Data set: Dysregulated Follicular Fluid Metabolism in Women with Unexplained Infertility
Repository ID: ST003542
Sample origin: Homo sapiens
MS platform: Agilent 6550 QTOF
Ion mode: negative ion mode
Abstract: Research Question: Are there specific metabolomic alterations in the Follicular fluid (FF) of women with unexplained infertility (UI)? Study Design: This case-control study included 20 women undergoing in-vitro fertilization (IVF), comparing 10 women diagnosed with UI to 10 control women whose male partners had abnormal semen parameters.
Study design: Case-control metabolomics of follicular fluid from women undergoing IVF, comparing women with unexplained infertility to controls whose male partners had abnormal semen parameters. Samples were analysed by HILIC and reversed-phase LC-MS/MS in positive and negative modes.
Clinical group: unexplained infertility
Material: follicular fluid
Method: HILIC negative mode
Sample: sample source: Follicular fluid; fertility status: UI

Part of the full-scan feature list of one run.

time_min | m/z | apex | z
22.35 | 761.018 | 9.7e2 | -
22.35 | 431.171 | 9.6e2 | -
22.35 | 861.025 | 9.4e2 | -
22.35 | 487.001 | 8.9e2 | -
22.35 | 966.029 | 7.4e2 | -
22.41 | 331.089 | 1.5e3 | -
22.41 | 140.990 | 1.1e3 | -
22.41 | 188.996 | 8.7e2 | -
22.41 | 585.007 | 8.4e2 | -
22.41 | 192.995 | 7.8e2 | -
22.41 | 954.033 | 7.2e2 | -
22.44 | 627.011 | 1.1e3 | -
22.44 | 815.022 | 9.9e2 | -
22.44 | 687.013 | 9.8e2 | -
22.44 | 439.278 | 9.4e2 | -
22.44 | 649.012 | 8.9e2 | -
22.44 | 562.997 | 7.2e2 | -
22.44 | 718.023 | 6.8e2 | -
22.46 | 182.990 | 1.5e3 | -
22.46 | 813.013 | 9.8e2 | -
22.46 | 679.003 | 9.1e2 | -
22.46 | 635.014 | 8.6e2 | -
22.46 | 424.089 | 7.8e2 | -
22.46 | 513.003 | 7.6e2 | -
22.46 | 850.031 | 7.5e2 | -
22.52 | 303.196 | 1.4e3 | -
22.52 | 705.012 | 9.7e2 | -
22.52 | 238.992 | 8.7e2 | -
22.52 | 329.228 | 8.6e2 | -
22.52 | 581.011 | 7.9e2 | -
22.52 | 727.017 | 7.2e2 | -
22.52 | 527.003 | 7.0e2 | -
22.52 | 398.994 | 6.8e2 | -
22.56 | 338.988 | 9.9e2 | -
22.56 | 452.995 | 8.7e2 | -
22.56 | 737.013 | 8.5e2 | -
22.56 | 573.006 | 8.1e2 | -
22.56 | 723.008 | 8.0e2 | -
22.56 | 653.016 | 7.6e2 | -
22.58 | 383.348 | 1.1e3 | -
22.58 | 623.002 | 8.1e2 | -
22.58 | 856.027 | 7.7e2 | -
22.58 | 454.997 | 7.1e2 | -
22.58 | 571.013 | 7.0e2 | -
22.58 | 920.031 | 6.9e2 | -
22.60 | 236.100 | 1.0e3 | -
22.60 | 685.010 | 9.6e2 | -
22.60 | 253.014 | 9.2e2 | -
22.60 | 197.006 | 8.6e2 | -
22.60 | 681.005 | 8.3e2 | -
22.60 | 665.013 | 7.8e2 | -
22.60 | 383.174 | 7.5e2 | -
22.60 | 938.030 | 7.3e2 | -
22.60 | 577.009 | 7.3e2 | -
22.60 | 770.016 | 7.1e2 | -
22.60 | 814.022 | 6.3e2 | -
22.61 | 213.019 | 1.3e3 | -
22.61 | 282.092 | 1.0e3 | -
22.61 | 307.151 | 9.4e2 | -
22.61 | 352.994 | 7.6e2 | -
22.63 | 438.277 | 9.8e2 | -
22.63 | 711.014 | 8.6e2 | -
22.63 | 152.881 | 8.2e2 | -
22.63 | 443.165 | 8.0e2 | -
22.63 | 192.988 | 7.8e2 | -
22.63 | 558.196 | 7.3e2 | -
22.65 | 375.014 | 1.3e3 | -
22.65 | 389.111 | 1.0e3 | -
22.65 | 327.010 | 8.8e2 | -
22.65 | 955.025 | 8.2e2 | -
22.72 | 673.006 | 9.5e2 | -
22.72 | 599.008 | 7.3e2 | -
22.72 | 513.003 | 6.6e2 | -
22.77 | 334.991 | 6.8e2 | -
22.79 | 903.019 | 1.0e3 | -
22.79 | 957.022 | 9.9e2 | -
22.79 | 190.955 | 9.4e2 | -
22.79 | 629.009 | 8.5e2 | -
22.81 | 499.358 | 7.2e2 | -
22.82 | 542.200 | 8.8e2 | -
22.82 | 592.999 | 8.4e2 | -
22.82 | 597.002 | 7.9e2 | -
22.84 | 723.017 | 8.2e2 | -
22.84 | 960.038 | 7.6e2 | -
22.84 | 840.029 | 6.6e2 | -
